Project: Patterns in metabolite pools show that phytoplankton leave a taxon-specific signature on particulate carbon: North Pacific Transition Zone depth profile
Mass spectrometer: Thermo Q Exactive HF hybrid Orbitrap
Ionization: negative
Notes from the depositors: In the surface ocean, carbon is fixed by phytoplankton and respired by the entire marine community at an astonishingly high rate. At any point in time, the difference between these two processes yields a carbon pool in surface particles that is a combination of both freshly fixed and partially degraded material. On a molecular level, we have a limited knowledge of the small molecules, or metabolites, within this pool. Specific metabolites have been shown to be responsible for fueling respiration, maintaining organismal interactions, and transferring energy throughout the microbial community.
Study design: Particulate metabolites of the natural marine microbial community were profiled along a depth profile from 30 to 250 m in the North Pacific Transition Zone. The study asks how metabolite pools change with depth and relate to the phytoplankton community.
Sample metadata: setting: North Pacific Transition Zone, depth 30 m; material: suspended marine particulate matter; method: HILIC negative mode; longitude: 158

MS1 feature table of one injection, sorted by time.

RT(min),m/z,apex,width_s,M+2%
16.29,196.885,3.0e5,51,-
16.34,174.937,1.7e5,45,-
16.35,99.969,8.2e4,7,-
16.40,117.018,1.4e5,33,-
16.42,129.091,1.7e5,11,-
16.42,412.845,1.5e5,64,-
16.42,456.810,1.2e5,20,-
16.43,138.019,1.5e5,30,-
16.43,276.843,1.4e5,34,-
16.43,140.982,1.2e5,9,-
16.46,60.957,3.5e5,56,-
16.46,386.034,1.6e5,9,-
16.46,120.056,1.3e5,5,-
16.48,85.028,1.0e5,10,-
16.50,88.039,1.0e5,11,-
16.51,136.051,2.0e5,5,-
16.53,92.024,2.8e5,6,-
16.53,82.029,2.0e5,8,-
16.53,163.062,1.3e5,7,-
16.53,184.007,8.6e4,8,-
16.54,134.894,4.6e5,50,-
16.56,213.073,1.2e5,11,-
16.57,227.562,1.9e5,23,-
16.60,226.054,1.3e5,41,-
16.60,143.071,8.8e4,18,-
16.62,60.967,4.8e5,8,-
16.62,249.026,1.9e5,8,-
16.62,88.039,9.0e4,9,-
16.65,136.891,1.6e5,49,-
16.67,120.056,3.6e5,6,-
16.67,107.043,1.9e5,5,-
16.67,118.903,1.6e5,37,-
16.67,149.046,1.2e5,11,-
16.67,189.078,1.1e5,10,-
16.68,179.882,1.1e5,8,-
16.70,232.875,1.5e5,45,-
16.71,171.067,2.1e5,10,-
16.73,171.139,1.7e5,57,-
16.75,60.870,6.2e5,16,-
16.75,86.024,1.9e5,10,-
16.75,450.792,1.9e5,34,-
16.75,61.004,1.7e5,4,-
16.76,91.029,5.7e5,13,-
16.76,145.051,5.2e5,6,-
16.76,134.035,4.2e5,5,-
16.76,148.051,3.8e5,14,-
16.76,92.024,3.8e5,10,-
16.76,136.051,3.6e5,12,-
16.76,82.029,3.0e5,5,-
16.76,122.035,2.9e5,8,-
16.76,121.051,2.9e5,8,-
16.76,124.051,2.6e5,5,-
16.76,123.055,2.4e5,8,-
16.76,163.062,2.4e5,20,-
16.76,82.040,2.3e5,28,-
16.76,159.067,2.1e5,9,-
16.76,175.062,1.9e5,9,-
16.76,157.051,1.9e5,13,-
16.76,95.024,1.8e5,17,-
16.76,162.067,1.2e5,9,-
16.78,336.860,4.2e5,86,-
16.79,227.558,2.3e5,33,-
16.79,133.051,1.9e5,7,-
16.81,352.824,1.7e5,17,-
16.81,74.024,1.5e5,14,-
16.81,117.928,1.5e5,47,-
16.81,176.917,1.1e5,8,-
16.84,60.974,2.2e5,46,-
16.84,456.809,1.8e5,50,-
16.84,129.091,1.5e5,16,-
16.85,259.840,3.0e5,52,-
16.87,99.925,2.8e5,13,-
16.87,71.013,1.2e5,7,-
16.87,111.008,1.1e5,12,-
16.92,61.027,3.3e5,8,-
16.93,61.027,3.4e5,48,-
16.93,143.915,2.1e5,12,-
16.93,117.018,1.2e5,8,-
16.95,254.857,1.5e5,8,-
16.95,118.903,9.6e4,7,-
16.96,61.009,1.8e5,62,-
16.98,157.015,1.5e5,67,-
16.99,130.040,1.6e5,12,-
16.99,95.024,1.4e5,14,-
16.99,138.019,1.2e5,20,-
16.99,99.969,9.3e4,10,-
17.04,61.010,1.7e5,12,-
17.04,98.973,1.4e5,5,-
17.06,116.906,1.3e5,55,-
17.07,133.013,3.0e5,104,-
17.07,93.008,1.2e5,7,-
17.09,216.831,1.7e5,24,-
17.09,174.937,1.3e5,30,-
17.10,60.870,5.6e5,12,-
17.10,308.049,2.0e5,33,-
17.12,131.035,3.5e5,22,-
17.12,90.009,1.6e5,7,-
17.12,358.842,1.1e5,7,-
17.12,237.125,1.1e5,6,-
17.13,64.000,1.3e5,14,-
17.15,60.976,1.1e5,6,-
17.16,60.979,2.7e5,31,-
17.16,134.864,2.0e5,15,-
17.18,348.870,3.3e5,38,-
17.18,145.098,2.0e5,13,-
17.20,223.798,1.9e5,43,-
17.21,214.833,3.5e5,50,-
17.21,450.792,1.1e5,12,-
17.23,199.170,9.2e4,8,-
17.24,61.027,3.7e5,11,-
17.24,238.892,2.1e5,56,-
17.24,306.999,1.0e5,9,-
17.26,118.941,6.4e5,59,-
17.26,91.029,4.3e5,14,-
17.26,61.002,3.7e5,11,-
17.26,82.029,3.1e5,10,-
17.26,122.035,2.8e5,12,-
17.26,81.045,2.5e5,6,-
17.26,82.040,2.4e5,13,-
17.26,65.013,1.9e5,7,-
17.26,107.024,1.7e5,19,-
17.26,97.040,1.6e5,17,-
17.27,150.067,1.9e5,14,-
17.29,61.018,4.2e5,9,-
17.29,91.039,1.8e5,19,-
17.29,192.910,1.6e5,19,-
17.30,227.557,2.3e5,32,-
17.30,171.067,2.0e5,13,-
17.30,133.051,2.0e5,20,-
17.30,175.062,1.8e5,7,-
17.32,302.037,8.2e4,13,-
17.33,352.824,1.6e5,9,-
17.33,111.008,1.4e5,8,-
17.33,99.019,1.1e5,11,-
17.35,125.899,6.1e5,59,-
17.35,147.067,1.4e5,15,-
17.35,60.977,1.4e5,6,-
17.35,118.903,1.4e5,82,-
17.35,226.054,1.3e5,33,-
17.35,186.078,1.2e5,9,-
17.37,98.973,1.4e5,18,-
17.37,88.039,9.7e4,7,-
17.38,143.071,1.6e5,23,-
17.38,61.010,1.6e5,16,-
17.40,132.867,2.6e5,44,-
17.40,157.051,2.4e5,25,-
17.40,105.045,2.2e5,7,-
17.40,159.067,2.2e5,17,-
17.40,162.067,1.8e5,21,-
17.40,232.875,1.5e5,28,-
17.40,173.046,9.0e4,8,-
17.41,61.017,3.9e5,8,-
17.41,163.062,2.6e5,24,-
17.41,254.857,1.8e5,25,-
17.43,165.019,8.7e4,7,-
17.44,158.008,8.6e4,7,-
17.46,346.873,5.0e5,38,-
17.46,358.842,9.0e4,4,-
17.49,131.036,3.4e5,9,-
17.49,128.034,1.7e5,27,-
17.51,221.801,1.9e5,36,-
17.55,149.008,2.7e5,56,-
17.55,118.040,2.5e5,9,-
17.55,114.019,1.2e5,11,-
17.60,68.013,4.4e5,7,-
17.60,136.051,3.7e5,8,-
17.60,65.013,3.3e5,6,-
17.60,175.062,2.4e5,6,-
17.60,95.024,2.2e5,10,-
17.60,86.024,2.1e5,14,-
17.60,125.035,1.9e5,3,-
17.60,107.024,1.6e5,10,-
17.60,124.051,1.5e5,65,-
17.60,138.019,1.3e5,30,-
17.60,111.019,1.2e5,5,-
17.61,98.973,1.4e5,15,-
17.63,61.027,3.4e5,17,-
17.63,74.024,2.0e5,48,-
17.63,61.009,2.0e5,44,-
17.63,60.974,1.9e5,42,-
17.66,165.040,4.3e5,53,-
17.67,111.008,1.6e5,48,-
17.69,192.023,1.4e5,23,-
17.70,293.054,1.9e5,20,-
17.72,107.933,8.8e4,12,-
17.74,227.559,2.2e5,15,-
17.75,195.086,1.7e5,22,-
17.75,91.039,9.7e4,7,-
17.77,143.915,4.7e5,14,-
17.77,209.030,4.2e5,70,-
17.77,99.925,4.0e5,14,-
17.77,165.019,2.8e5,11,-
17.77,117.928,1.9e5,13,-
17.77,257.078,1.2e5,5,-
17.77,85.028,1.1e5,17,-
17.78,515.164,5.4e5,12,-
17.80,369.040,3.0e5,18,-
17.80,121.029,3.0e5,63,-
17.80,174.107,2.4e5,18,-
17.80,136.891,2.2e5,15,-
